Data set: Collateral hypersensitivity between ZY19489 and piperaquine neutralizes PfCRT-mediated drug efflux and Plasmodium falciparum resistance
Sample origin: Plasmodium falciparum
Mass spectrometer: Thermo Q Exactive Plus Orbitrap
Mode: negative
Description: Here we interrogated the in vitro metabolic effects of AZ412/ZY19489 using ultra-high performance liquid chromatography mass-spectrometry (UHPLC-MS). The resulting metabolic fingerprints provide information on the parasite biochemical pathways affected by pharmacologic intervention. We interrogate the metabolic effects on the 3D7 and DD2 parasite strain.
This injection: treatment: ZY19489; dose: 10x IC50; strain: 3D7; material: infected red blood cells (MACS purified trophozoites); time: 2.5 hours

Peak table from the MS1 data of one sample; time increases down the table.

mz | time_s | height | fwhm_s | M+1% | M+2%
555.440 | 1198 | 1.1e5 | 3 | - | -
634.482 | 1198 | 9.8e4 | 5 | - | -
414.230 | 1198 | 7.7e4 | 3 | - | -
452.340 | 1198 | 7.5e4 | 17 | - | -
347.256 | 1198 | 7.4e4 | 4 | - | -
386.241 | 1198 | 7.4e4 | 3 | - | -
535.413 | 1198 | 7.2e4 | 2 | - | -
431.314 | 1198 | 7.1e4 | 7 | - | -
652.493 | 1198 | 7.0e4 | 3 | - | -
399.324 | 1199 | 5.3e5 | 42 | 26 | -
271.192 | 1199 | 7.5e4 | 4 | - | -
636.498 | 1199 | 5.9e4 | 3 | - | -
387.288 | 1199 | 1.8e5 | 47 | - | -
357.197 | 1199 | 1.8e5 | 5 | - | -
525.429 | 1199 | 9.4e4 | 19 | - | -
450.307 | 1199 | 7.0e4 | 7 | - | -
378.267 | 1199 | 5.7e4 | 3 | - | -
320.224 | 1200 | 5.3e5 | 9 | 18 | 21
321.220 | 1200 | 5.2e5 | 5 | 21 | -
372.232 | 1200 | 4.2e5 | 7 | - | -
308.201 | 1200 | 3.8e5 | 5 | 17 | 33
429.327 | 1200 | 2.0e5 | 6 | 41 | 31
336.197 | 1200 | 1.6e5 | 6 | - | -
277.229 | 1200 | 8.2e4 | 5 | - | -
374.235 | 1200 | 7.1e4 | 6 | - | -
432.345 | 1200 | 6.3e4 | 8 | - | -
397.272 | 1201 | 5.0e5 | 14 | - | -
437.304 | 1201 | 3.4e5 | 35 | 26 | -
383.330 | 1201 | 2.8e5 | 6 | 27 | -
379.262 | 1201 | 2.4e5 | 36 | - | -
375.243 | 1201 | 2.2e5 | 16 | - | -
330.209 | 1201 | 1.8e5 | 6 | - | -
318.209 | 1201 | 1.8e5 | 9 | - | -
439.283 | 1201 | 1.7e5 | 12 | - | -
647.346 | 1201 | 1.7e5 | 5 | - | -
395.257 | 1201 | 1.6e5 | 40 | - | -
374.230 | 1201 | 1.4e5 | 8 | - | -
432.386 | 1201 | 1.1e5 | 22 | - | -
334.204 | 1201 | 1.1e5 | 60 | - | -
257.196 | 1201 | 8.6e4 | 5 | - | -
484.414 | 1201 | 8.4e4 | 9 | - | -
477.299 | 1201 | 8.0e4 | 38 | - | -
424.392 | 1201 | 8.0e4 | 11 | - | -
415.239 | 1201 | 8.0e4 | 4 | - | -
276.162 | 1201 | 7.8e4 | 7 | - | -
377.240 | 1201 | 7.7e4 | 8 | - | -
393.350 | 1201 | 7.6e4 | 5 | - | -
394.280 | 1201 | 7.1e4 | 6 | - | -
696.415 | 1201 | 6.9e4 | 7 | - | -
375.280 | 1201 | 6.8e4 | 5 | - | -
423.361 | 1201 | 5.7e4 | 6 | - | -
274.167 | 1201 | 5.7e4 | 9 | - | -
403.275 | 1201 | 4.9e5 | 7 | - | -
252.198 | 1201 | 3.3e5 | 7 | - | -
392.246 | 1201 | 2.4e5 | 9 | 23 | -
470.398 | 1201 | 1.5e5 | 7 | - | -
331.240 | 1201 | 1.1e5 | 7 | - | -
405.291 | 1201 | 9.2e4 | 6 | - | -
443.270 | 1201 | 8.0e4 | 4 | - | -
433.339 | 1201 | 7.9e4 | 12 | - | -
339.303 | 1201 | 7.9e4 | 32 | - | -
366.314 | 1201 | 7.1e4 | 2 | - | -
362.218 | 1201 | 7.0e4 | 3 | - | -
464.323 | 1201 | 6.6e4 | 7 | - | -
350.254 | 1201 | 6.1e4 | 5 | - | -
329.218 | 1201 | 5.6e4 | 4 | - | -
306.209 | 1202 | 2.4e5 | 7 | - | -
378.230 | 1202 | 2.2e5 | 9 | - | -
286.203 | 1202 | 1.8e5 | 7 | - | -
417.278 | 1202 | 1.1e5 | 51 | - | -
413.340 | 1202 | 7.9e4 | 17 | - | -
353.319 | 1202 | 7.8e4 | 6 | - | -
527.445 | 1202 | 5.6e4 | 4 | - | -
385.309 | 1202 | 2.5e5 | 7 | 22 | -
307.204 | 1202 | 1.6e5 | 6 | - | -
405.272 | 1202 | 1.4e5 | 7 | - | -
385.228 | 1202 | 1.0e5 | 28 | - | -
455.387 | 1203 | 4.9e5 | 15 | 29 | -
409.272 | 1203 | 3.0e5 | 43 | 26 | -
431.342 | 1203 | 2.6e5 | 15 | - | -
291.161 | 1203 | 2.0e5 | 10 | - | -
452.387 | 1203 | 1.5e5 | 12 | - | -
391.262 | 1203 | 1.2e5 | 46 | - | -
403.262 | 1203 | 1.2e5 | 13 | - | -
331.217 | 1203 | 1.1e5 | 9 | - | -
407.251 | 1203 | 7.8e4 | 29 | - | -
358.317 | 1203 | 7.1e4 | 6 | - | -
451.173 | 1203 | 6.9e4 | 5 | - | -
450.179 | 1203 | 6.1e4 | 3 | - | -
418.262 | 1203 | 5.9e4 | 4 | - | -
441.254 | 1203 | 5.8e4 | 4 | - | -
359.212 | 1203 | 4.1e5 | 5 | 18 | 30
370.261 | 1203 | 3.1e5 | 17 | 22 | -
526.461 | 1203 | 3.1e5 | 12 | 30 | -
919.234 | 1203 | 3.0e5 | 6 | 53 | -
295.240 | 1203 | 1.8e5 | 10 | - | -
356.282 | 1203 | 1.6e5 | 6 | - | -
398.275 | 1203 | 1.2e5 | 14 | - | -
473.397 | 1203 | 9.6e4 | 14 | - | -
309.256 | 1203 | 7.8e4 | 6 | - | -
